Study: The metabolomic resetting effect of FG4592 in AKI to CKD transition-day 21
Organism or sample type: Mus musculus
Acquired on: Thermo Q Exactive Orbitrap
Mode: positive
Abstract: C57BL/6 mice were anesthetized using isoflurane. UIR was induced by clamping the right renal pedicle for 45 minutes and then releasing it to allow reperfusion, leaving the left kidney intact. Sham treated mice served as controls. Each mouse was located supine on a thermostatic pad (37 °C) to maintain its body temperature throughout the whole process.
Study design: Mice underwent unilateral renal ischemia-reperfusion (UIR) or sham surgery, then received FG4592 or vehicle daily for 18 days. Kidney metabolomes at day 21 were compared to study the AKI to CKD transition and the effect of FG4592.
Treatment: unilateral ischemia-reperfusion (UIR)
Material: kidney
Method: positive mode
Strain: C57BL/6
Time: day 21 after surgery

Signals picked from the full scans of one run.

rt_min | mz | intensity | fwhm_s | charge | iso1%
1.55 | 342.1 | 3.1e6 | 5 | - | -
1.55 | 264.1 | 2.9e6 | 6 | - | -
1.55 | 266.1 | 2.9e6 | 8 | 1 | 21
1.55 | 121.1 | 2.4e6 | 5 | - | -
1.55 | 142.0 | 1.9e6 | 4 | - | -
1.55 | 308.1 | 8.0e5 | 5 | - | -
1.55 | 189.1 | 6.6e5 | 6 | - | -
1.55 | 304.1 | 5.7e5 | 6 | - | -
1.55 | 248.1 | 5.7e5 | 5 | - | -
1.55 | 117.1 | 3.8e5 | 6 | - | -
1.55 | 154.0 | 3.6e5 | 9 | - | -
1.55 | 320.1 | 3.0e5 | 13 | - | -
1.55 | 212.0 | 3.0e5 | 12 | - | -
1.58 | 114.1 | 2.8e6 | 10 | - | -
1.58 | 129.1 | 1.7e6 | 9 | - | -
1.58 | 220.1 | 1.6e6 | 9 | - | -
1.58 | 332.1 | 1.5e6 | 7 | - | -
1.58 | 174.1 | 1.5e6 | 7 | - | -
1.58 | 309.1 | 1.4e6 | 5 | - | -
1.58 | 252.1 | 1.2e6 | 5 | - | -
1.58 | 293.1 | 1.1e6 | 5 | 1 | 28
1.58 | 348.1 | 9.6e5 | 5 | - | -
1.58 | 168.1 | 8.4e5 | 10 | - | -
1.58 | 202.1 | 8.3e5 | 5 | - | -
1.58 | 248.1 | 8.3e5 | 5 | - | -
1.58 | 370.1 | 6.7e5 | 7 | - | -
1.58 | 562.2 | 6.6e5 | 7 | - | -
1.58 | 153.0 | 6.2e5 | 20 | - | -
1.58 | 277.2 | 5.8e5 | 13 | - | -
1.58 | 142.0 | 4.3e5 | 9 | - | -
1.58 | 187.1 | 4.2e5 | 9 | - | -
1.58 | 111.0 | 4.0e5 | 9 | - | -
1.58 | 93.1 | 3.7e5 | 9 | - | -
1.60 | 371.1 | 3.2e6 | 5 | 1 | 14
1.60 | 237.1 | 2.3e6 | 4 | - | -
1.60 | 171.1 | 1.5e6 | 8 | - | -
1.60 | 175.1 | 1.4e6 | 12 | - | -
1.60 | 254.1 | 1.2e6 | 9 | - | -
1.60 | 154.1 | 1.2e6 | 7 | - | -
1.60 | 133.1 | 1.2e6 | 4 | - | -
1.60 | 191.1 | 1.1e6 | 6 | - | -
1.60 | 173.1 | 1.1e6 | 9 | - | -
1.60 | 111.1 | 8.3e5 | 9 | - | -
1.60 | 391.3 | 7.3e5 | 27 | - | -
1.60 | 306.1 | 6.4e5 | 5 | - | -
1.60 | 346.1 | 4.9e5 | 5 | - | -
1.60 | 153.1 | 4.3e5 | 8 | - | -
1.60 | 181.1 | 3.7e5 | 11 | - | -
1.62 | 214.1 | 3.2e6 | 5 | - | -
1.62 | 233.2 | 2.4e6 | 5 | - | -
1.62 | 114.1 | 2.3e6 | 8 | - | -
1.62 | 274.1 | 1.5e6 | 6 | 1 | 28
1.62 | 262.1 | 1.4e6 | 5 | - | -
1.62 | 147.1 | 1.2e6 | 5 | - | -
1.62 | 321.2 | 1.2e6 | 6 | - | -
1.62 | 158.1 | 1.1e6 | 6 | - | -
1.62 | 175.1 | 1.1e6 | 5 | - | -
1.62 | 235.2 | 1.0e6 | 8 | - | -
1.62 | 92.7 | 9.2e5 | 11 | - | -
1.62 | 277.2 | 9.1e5 | 6 | - | -
1.62 | 142.1 | 8.4e5 | 6 | - | -
1.62 | 157.1 | 7.7e5 | 6 | - | -
1.62 | 352.1 | 2.3e5 | 11 | - | -
1.64 | 246.1 | 3.0e6 | 12 | 1 | 16
1.64 | 276.1 | 2.8e6 | 5 | - | -
1.64 | 433.1 | 2.3e6 | 5 | - | -
1.64 | 394.2 | 2.2e6 | 5 | 1 | 25
1.64 | 302.1 | 1.9e6 | 4 | - | -
1.64 | 222.1 | 1.7e6 | 5 | - | -
1.64 | 133.1 | 1.5e6 | 5 | - | -
1.64 | 415.0 | 1.1e6 | 7 | - | -
1.64 | 231.1 | 8.2e5 | 9 | - | -
1.64 | 304.1 | 6.8e5 | 5 | - | -
1.64 | 155.1 | 6.3e5 | 6 | - | -
1.64 | 260.1 | 5.8e5 | 8 | - | -
1.64 | 141.1 | 5.6e5 | 6 | - | -
1.64 | 168.1 | 5.5e5 | 9 | - | -
1.64 | 219.1 | 5.2e5 | 10 | - | -
1.64 | 546.2 | 5.0e5 | 5 | - | -
1.64 | 136.0 | 4.2e5 | 18 | - | -
1.64 | 306.1 | 3.8e5 | 14 | - | -
1.66 | 324.1 | 3.9e6 | 7 | 1 | 34
1.66 | 186.1 | 2.6e6 | 5 | - | -
1.66 | 137.0 | 2.5e6 | 15 | - | -
1.66 | 176.1 | 2.3e6 | 5 | 1 | 9
1.66 | 163.1 | 2.2e6 | 4 | - | -
1.66 | 187.1 | 1.4e6 | 7 | - | -
1.66 | 205.1 | 1.3e6 | 4 | - | -
1.66 | 161.1 | 1.3e6 | 5 | - | -
1.66 | 222.1 | 1.2e6 | 4 | - | -
1.66 | 244.1 | 1.0e6 | 7 | 1 | 26
1.66 | 224.1 | 9.5e5 | 8 | - | -
1.66 | 202.1 | 8.5e5 | 11 | - | -
1.66 | 98.1 | 8.5e5 | 11 | - | -
1.66 | 385.1 | 8.1e5 | 5 | - | -
1.66 | 384.1 | 6.9e5 | 5 | - | -
1.66 | 398.1 | 6.9e5 | 7 | - | -
1.66 | 184.1 | 6.3e5 | 10 | - | -
1.66 | 166.1 | 6.0e5 | 13 | - | -
1.66 | 129.1 | 6.0e5 | 13 | - | -
